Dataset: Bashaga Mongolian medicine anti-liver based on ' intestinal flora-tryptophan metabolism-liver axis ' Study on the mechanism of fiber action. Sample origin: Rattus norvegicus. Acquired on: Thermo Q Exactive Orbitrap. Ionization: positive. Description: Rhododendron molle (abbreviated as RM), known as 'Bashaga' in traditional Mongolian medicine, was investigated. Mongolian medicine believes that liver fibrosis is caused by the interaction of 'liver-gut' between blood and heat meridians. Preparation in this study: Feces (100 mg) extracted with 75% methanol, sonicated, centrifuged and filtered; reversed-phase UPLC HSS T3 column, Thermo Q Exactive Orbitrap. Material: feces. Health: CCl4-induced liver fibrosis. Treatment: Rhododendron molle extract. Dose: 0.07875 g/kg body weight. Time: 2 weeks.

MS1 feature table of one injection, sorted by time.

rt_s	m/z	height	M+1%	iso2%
406	427.347	8.3e5	-	-
406	445.278	6.0e5	-	-
406	879.546	4.6e5	-	-
406	399.290	4.5e5	-	-
406	779.367	4.3e5	-	-
406	387.289	2.8e5	-	-
406	225.149	2.6e5	-	-
406	478.233	2.4e5	-	-
406	603.332	2.4e5	-	-
406	617.278	2.2e5	-	-
406	315.232	2.1e5	-	-
406	527.335	2.1e5	-	-
406	513.319	1.9e5	-	-
406	124.041	1.5e5	-	-
406	171.117	1.4e5	-	-
408	233.154	2.0e6	-	-
408	300.290	1.9e6	-	-
408	422.266	1.9e6	-	-
408	247.169	1.8e6	17	-
408	452.277	1.5e6	29	-
408	377.320	1.3e6	30	-
408	173.133	1.2e6	-	-
408	395.331	1.2e6	26	-
408	290.177	1.1e6	-	-
408	201.164	1.1e6	-	-
408	665.460	1.0e6	-	-
408	251.164	9.8e5	-	-
408	235.133	8.5e5	-	-
408	358.331	7.2e5	-	-
408	612.322	6.7e5	31	-
408	517.350	6.7e5	31	-
408	231.174	6.4e5	-	-
408	300.190	5.1e5	-	-
408	231.138	4.9e5	-	-
408	265.180	4.6e5	-	-
408	207.174	4.2e5	-	-
408	700.410	3.9e5	-	-
408	341.247	3.6e5	-	-
408	387.252	3.6e5	-	-
408	440.245	3.5e5	-	-
408	259.169	3.4e5	-	-
408	310.690	3.3e5	-	-
408	267.232	3.3e5	-	-
408	359.258	3.2e5	-	-
408	273.184	3.0e5	-	-
408	326.305	2.9e5	-	-
408	517.387	2.7e5	-	-
408	545.322	2.5e5	-	-
408	514.358	2.5e5	-	-
408	205.122	2.5e5	-	-
408	435.181	2.4e5	-	-
408	493.314	2.4e5	-	-
408	280.642	2.3e5	-	-
408	245.154	2.2e5	-	-
408	719.447	2.2e5	-	-
408	327.232	2.1e5	-	-
408	190.167	2.1e5	-	-
408	124.039	1.7e5	-	-
408	180.045	1.7e5	-	-
408	533.381	1.7e5	-	-
408	306.191	1.6e5	-	-
408	326.196	1.5e5	-	-
408	563.355	1.4e5	-	-
410	401.342	1.0e6	29	-
410	105.034	9.1e5	-	-
410	494.324	8.0e5	30	-
410	471.311	6.8e5	-	-
410	100.510	3.8e5	-	-
410	200.230	3.3e5	-	-
410	327.253	3.1e5	-	-
410	604.368	1.9e5	-	-
410	507.270	1.7e5	-	-
412	335.219	1.1e6	20	-
412	471.347	9.0e5	-	-
412	313.273	6.5e5	-	-
412	463.342	5.9e5	-	-
412	111.522	5.9e5	-	-
412	132.531	5.1e5	-	-
412	449.266	4.9e5	-	-
412	485.288	4.8e5	-	-
412	109.522	4.8e5	-	-
412	468.259	4.3e5	-	-
412	367.246	4.2e5	-	-
412	128.144	4.2e5	-	-
412	223.988	3.9e5	-	-
412	320.685	2.7e5	-	-
412	296.230	2.5e5	-	-
412	473.288	2.2e5	-	-
412	291.232	1.8e5	-	-
412	199.181	1.5e5	-	-
414	326.378	2.2e6	-	-
414	249.185	1.2e6	-	-
414	467.277	7.0e5	33	-
414	631.359	5.7e5	-	-
414	586.339	4.8e5	-	-
414	102.092	4.0e5	-	-
414	661.433	3.8e5	-	-
414	489.357	3.2e5	-	-
414	343.263	3.2e5	-	-
414	514.319	2.6e5	-	-
414	469.293	2.4e5	-	-
414	331.708	2.3e5	-	-
414	278.196	2.2e5	-	-
414	185.023	2.0e5	-	-
417	478.293	1.4e6	-	-
417	444.369	1.0e6	-	-
417	516.441	9.9e5	-	-
417	244.227	8.4e5	-	-
417	230.063	7.9e5	-	-
417	402.358	4.6e5	-	-
417	411.289	3.7e5	-	-
417	599.392	3.0e5	-	-
417	153.993	2.8e5	-	-
417	124.087	2.0e5	-	-
419	423.270	4.7e5	-	-
419	200.247	4.5e5	-	-
419	476.208	3.3e5	-	-
419	220.154	2.0e5	-	-
419	507.368	1.8e5	-	-
421	300.326	2.0e6	16	-
421	400.342	1.9e6	-	-
421	219.174	1.8e6	13	-
421	123.041	1.0e6	-	-
421	325.237	1.0e6	-	-
421	309.242	4.3e5	-	-
421	171.985	3.8e5	-	-
421	307.227	3.6e5	-	-
421	661.405	2.8e5	-	-
421	278.219	2.1e5	-	-
421	369.315	1.9e5	-	-
421	125.096	1.5e5	-	-
421	117.960	1.4e5	-	-
423	391.336	1.5e6	-	-
423	233.190	1.5e6	-	-
423	205.159	1.2e6	-	-
423	251.128	1.1e6	-	-
423	193.159	1.0e6	-	-
423	457.367	9.2e5	28	-
423	191.179	7.1e5	-	-
423	397.347	6.6e5	-	-
423	261.221	6.4e5	-	-
423	277.180	6.2e5	-	-
423	339.251	6.0e5	-	-
423	551.359	6.0e5	-	-
423	331.207	5.7e5	-	-
423	393.261	5.6e5	-	-
423	317.284	5.1e5	-	-
423	301.253	5.1e5	-	-
423	417.336	3.7e5	-	-
423	245.190	3.6e5	-	-
423	247.206	3.6e5	-	-
423	573.341	3.6e5	-	-
423	299.273	3.5e5	-	-
423	259.205	2.8e5	-	-
423	440.324	2.8e5	-	-
423	231.211	2.6e5	-	-
423	221.190	2.3e5	-	-
423	195.994	2.3e5	-	-
423	205.195	2.2e5	-	-
423	207.018	2.0e5	-	-
423	245.226	1.9e5	-	-
423	179.143	1.8e5	-	-
423	202.014	1.5e5	-	-
425	455.315	2.0e6	32	-
425	184.003	8.5e5	-	-
425	309.206	4.0e5	-	-
425	225.029	3.4e5	-	-
425	263.237	3.4e5	-	-
425	674.468	2.9e5	-	-
425	372.319	2.1e5	-	-
425	201.976	1.9e5	-	-
425	125.038	1.8e5	-	-
425	141.959	1.6e5	-	-
427	122.547	2.0e6	-	-
427	431.316	1.1e6	-	-
427	482.324	8.9e5	-	-
427	360.228	5.0e5	-	-
427	200.228	4.5e5	-	-
427	501.357	3.4e5	-	-
427	381.349	3.0e5	-	-
427	143.981	2.5e5	-	-
427	273.221	2.0e5	-	-
427	229.272	1.8e5	-	-
427	178.991	1.7e5	-	-
430	582.342	2.0e6	42	-
430	411.358	1.7e6	-	-
430	451.320	1.2e6	-	-
430	469.331	1.1e6	27	-
430	591.334	7.7e5	-	-
430	832.453	5.9e5	-	-
430	237.148	2.7e5	-	-
430	475.341	2.2e5	-	-
432	395.331	2.1e6	-	-
432	298.310	2.1e6	-	-
432	852.641	1.6e6	-	-
432	502.292	1.3e6	-	-
432	170.096	1.1e6	-	-
432	688.447	8.8e5	-	-
432	233.153	8.3e5	-	-
432	107.085	6.7e5	-	-
